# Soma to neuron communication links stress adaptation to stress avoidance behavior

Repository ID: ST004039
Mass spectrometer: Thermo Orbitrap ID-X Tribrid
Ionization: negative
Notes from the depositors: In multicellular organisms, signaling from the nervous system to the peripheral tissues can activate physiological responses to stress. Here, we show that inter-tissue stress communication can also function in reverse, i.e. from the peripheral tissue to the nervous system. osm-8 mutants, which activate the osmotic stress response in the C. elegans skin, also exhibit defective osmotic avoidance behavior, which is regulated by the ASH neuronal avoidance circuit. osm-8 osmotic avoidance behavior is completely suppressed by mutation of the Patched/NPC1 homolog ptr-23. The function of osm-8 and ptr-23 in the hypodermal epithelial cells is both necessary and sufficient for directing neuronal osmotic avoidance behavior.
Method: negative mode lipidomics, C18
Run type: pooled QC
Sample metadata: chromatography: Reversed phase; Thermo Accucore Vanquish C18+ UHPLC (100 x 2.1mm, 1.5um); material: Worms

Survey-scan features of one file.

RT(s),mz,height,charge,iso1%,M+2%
37,255.8220,3.9e5,-,-,-
37,257.8190,3.3e5,-,-,-
38,293.1796,1.9e5,-,-,-
38,325.1843,9.6e4,-,-,-
38,339.2001,7.1e4,-,-,-
39,436.2468,1.5e5,-,-,-
39,460.1361,1.5e5,-,-,-
39,317.1393,1.5e5,-,-,-
39,341.0989,1.3e5,-,-,-
39,282.0843,1.2e5,-,-,-
39,333.1111,9.7e4,-,-,-
39,380.0323,7.6e4,-,-,-
39,313.0976,7.3e4,-,-,-
39,311.1136,6.8e4,-,-,-
39,337.1059,5.1e4,-,-,-
39,323.0902,4.6e4,-,-,-
39,367.1163,4.6e4,-,-,-
39,369.1253,4.5e4,-,-,-
41,353.0134,3.7e5,-,-,-
41,355.1097,3.3e5,1,17,34
41,355.0104,2.0e5,-,-,-
41,382.1288,1.6e5,-,-,-
41,275.0691,1.4e5,-,-,-
41,278.9949,1.2e5,-,-,-
41,293.0796,1.2e5,-,-,-
41,351.1213,9.0e4,-,-,-
41,412.9802,8.8e4,-,-,-
41,307.0954,8.7e4,-,-,-
41,349.1058,8.5e4,-,-,-
41,409.1633,7.2e4,-,-,-
41,365.1371,7.0e4,-,-,-
41,332.0589,6.6e4,-,-,-
41,291.0641,6.2e4,-,-,-
41,320.0986,5.9e4,-,-,-
41,379.1528,5.3e4,-,-,-
41,425.1580,5.2e4,-,-,-
41,393.1683,5.1e4,-,-,-
41,277.0848,4.8e4,-,-,-
42,298.9428,7.5e4,-,-,-
42,423.1789,5.9e4,-,-,-
42,381.1319,5.3e4,-,-,-
42,407.2068,4.9e4,-,-,-
44,296.0823,2.2e5,-,-,-
44,469.0290,2.0e5,-,-,-
44,356.1032,1.6e5,-,-,-
44,277.1079,1.3e5,-,-,-
45,256.1553,1.5e5,-,-,-
45,333.1487,1.2e5,-,-,-
45,295.1184,1.1e5,-,-,-
45,265.1082,8.2e4,-,-,-
45,275.1288,7.0e4,-,-,-
45,281.1030,6.6e4,-,-,-
45,389.1449,5.0e4,-,-,-
47,351.2034,3.9e5,1,17,-
47,297.1343,2.6e5,-,-,-
47,414.2130,2.4e5,-,-,-
47,346.1954,2.3e5,-,-,-
47,485.1926,2.2e5,-,-,-
47,583.3599,1.8e5,-,-,-
47,282.1710,1.2e5,-,-,-
47,307.0106,1.0e5,-,-,-
47,293.1394,7.6e4,-,-,-
47,270.1710,6.4e4,-,-,-
47,323.1499,6.0e4,-,-,-
47,477.1514,5.3e4,-,-,-
47,291.1237,4.7e4,-,-,-
49,314.2336,9.3e4,-,-,-
49,377.2553,9.3e4,-,-,-
49,297.1706,9.0e4,-,-,-
49,319.1550,6.8e4,-,-,-
49,443.1456,6.7e4,-,-,-
49,639.4447,6.1e4,-,-,-
49,625.4293,6.1e4,-,-,-
49,306.0595,4.8e4,-,-,-
50,271.1913,3.7e5,1,17,-
50,274.1811,3.0e5,-,-,-
50,263.1287,2.7e5,1,19,-
50,331.2125,2.6e5,1,19,-
50,253.1443,2.5e5,1,18,-
50,256.1916,2.4e5,-,-,-
50,274.0390,2.3e5,-,-,-
50,397.1566,1.8e5,-,-,-
50,397.1403,1.2e5,-,-,-
50,302.9847,1.1e5,-,-,-
50,425.2034,7.9e4,-,-,-
50,673.4291,6.9e4,-,-,-
52,424.1755,1.9e5,-,-,-
52,251.1287,1.3e5,-,-,-
52,288.1968,1.2e5,-,-,-
52,433.1169,1.1e5,-,-,-
52,329.1969,1.1e5,-,-,-
52,506.2517,7.2e4,-,-,-
52,380.0321,6.4e4,-,-,-
52,317.0004,6.3e4,-,-,-
52,340.2125,5.8e4,-,-,-
52,284.9742,5.1e4,-,-,-
52,268.1917,4.9e4,-,-,-
52,305.1968,4.9e4,-,-,-
52,291.1600,4.6e4,-,-,-
53,309.1706,3.8e5,-,-,-
53,281.1394,1.9e5,-,-,-
53,255.1600,1.7e5,-,-,-
53,269.1393,1.6e5,-,-,-
53,257.1757,1.5e5,-,-,-
53,267.1600,1.4e5,-,-,-
53,265.1442,1.1e5,-,-,-
53,289.1656,8.9e4,-,-,-
53,420.1661,8.9e4,-,-,-
53,369.2279,8.8e4,-,-,-
53,353.1966,8.3e4,-,-,-
53,259.0874,8.3e4,-,-,-
53,301.0055,5.9e4,-,-,-
55,285.0287,1.3e5,-,-,-
55,325.1656,1.1e5,-,-,-
55,413.2541,9.4e4,-,-,-
55,355.2123,9.0e4,-,-,-
55,349.0541,7.0e4,-,-,-
55,375.2387,6.9e4,-,-,-
55,381.0293,6.8e4,-,-,-
55,337.2019,6.1e4,-,-,-
55,335.1863,5.6e4,-,-,-
55,474.2860,5.6e4,-,-,-
56,311.0807,2.6e5,-,-,-
56,347.0571,2.2e5,-,-,-
56,826.5425,1.8e5,1,55,-
56,374.0762,1.2e5,-,-,-
56,457.1388,8.9e4,-,-,-
56,281.1757,8.4e4,-,-,-
56,371.1015,6.4e4,-,-,-
56,425.0735,5.4e4,-,-,-
56,295.1038,4.8e4,-,-,-
56,294.1346,4.3e4,-,-,-
58,377.0034,3.3e5,1,24,-
58,295.1551,1.1e5,-,-,-
58,250.1562,7.8e4,-,-,-
58,362.1718,6.6e4,-,-,-
58,347.1860,6.6e4,-,-,-
58,412.9801,6.5e4,-,-,-
58,343.2486,4.3e4,-,-,-
58,359.1860,4.3e4,-,-,-
59,375.0417,3.4e5,-,-,-
59,465.2348,2.7e5,1,30,-
59,323.1864,1.0e5,-,-,-
59,279.1601,8.8e4,-,-,-
59,300.9631,6.4e4,-,-,-
59,403.2698,5.7e4,-,-,-
59,441.2491,5.6e4,-,-,-
59,454.0514,5.5e4,-,-,-
59,389.2541,4.6e4,-,-,-
61,294.1789,3.2e5,-,-,-
61,273.1706,1.2e5,-,-,-
61,445.1867,6.5e4,-,-,-
61,455.0483,6.4e4,-,-,-
61,344.2440,5.6e4,-,-,-
61,425.2905,5.0e4,-,-,-
62,317.1393,3.5e5,-,-,-
62,297.0470,1.5e5,-,-,-
62,383.2435,9.7e4,-,-,-
62,359.2437,9.0e4,-,-,-
62,534.2274,7.4e4,-,-,-
64,508.2677,1.3e5,-,-,-
64,543.2233,1.1e5,-,-,-
64,519.2445,8.2e4,-,-,-
64,357.0137,7.5e4,-,-,-
64,288.2925,7.5e4,-,-,-
64,274.1375,6.6e4,-,-,-
64,411.2749,5.3e4,-,-,-
64,273.1496,5.2e4,-,-,-
65,422.2312,3.8e5,-,-,-
65,437.2399,2.5e5,-,-,-
65,263.0647,2.0e5,-,-,-
65,473.2829,1.9e5,-,-,-
65,347.2073,1.5e5,-,-,-
65,329.2332,1.4e5,-,-,-
65,547.3123,1.2e5,-,-,-
65,385.2591,1.2e5,-,-,-
65,299.2227,1.2e5,-,-,-
65,359.1344,1.2e5,-,-,-
65,349.2016,1.1e5,-,-,-
65,385.0628,1.1e5,-,-,-
65,351.2174,1.0e5,-,-,-
65,452.1746,1.0e5,-,-,-
65,420.2501,9.9e4,-,-,-
65,353.2330,8.6e4,-,-,-
65,498.2624,8.5e4,-,-,-
65,367.2123,8.5e4,-,-,-
65,357.2644,7.5e4,-,-,-
65,413.2904,7.5e4,-,-,-
65,413.1816,7.3e4,-,-,-
65,427.3060,6.7e4,-,-,-
65,289.1808,6.4e4,-,-,-
65,485.2388,6.4e4,-,-,-
65,454.1929,6.0e4,-,-,-
65,393.1765,6.0e4,-,-,-
65,300.1532,5.4e4,-,-,-
67,294.0692,3.0e5,-,-,-
67,325.2382,2.8e5,-,-,-
67,283.1186,2.6e5,-,-,-
67,450.1765,2.5e5,-,-,-
67,376.1874,2.3e5,-,-,-
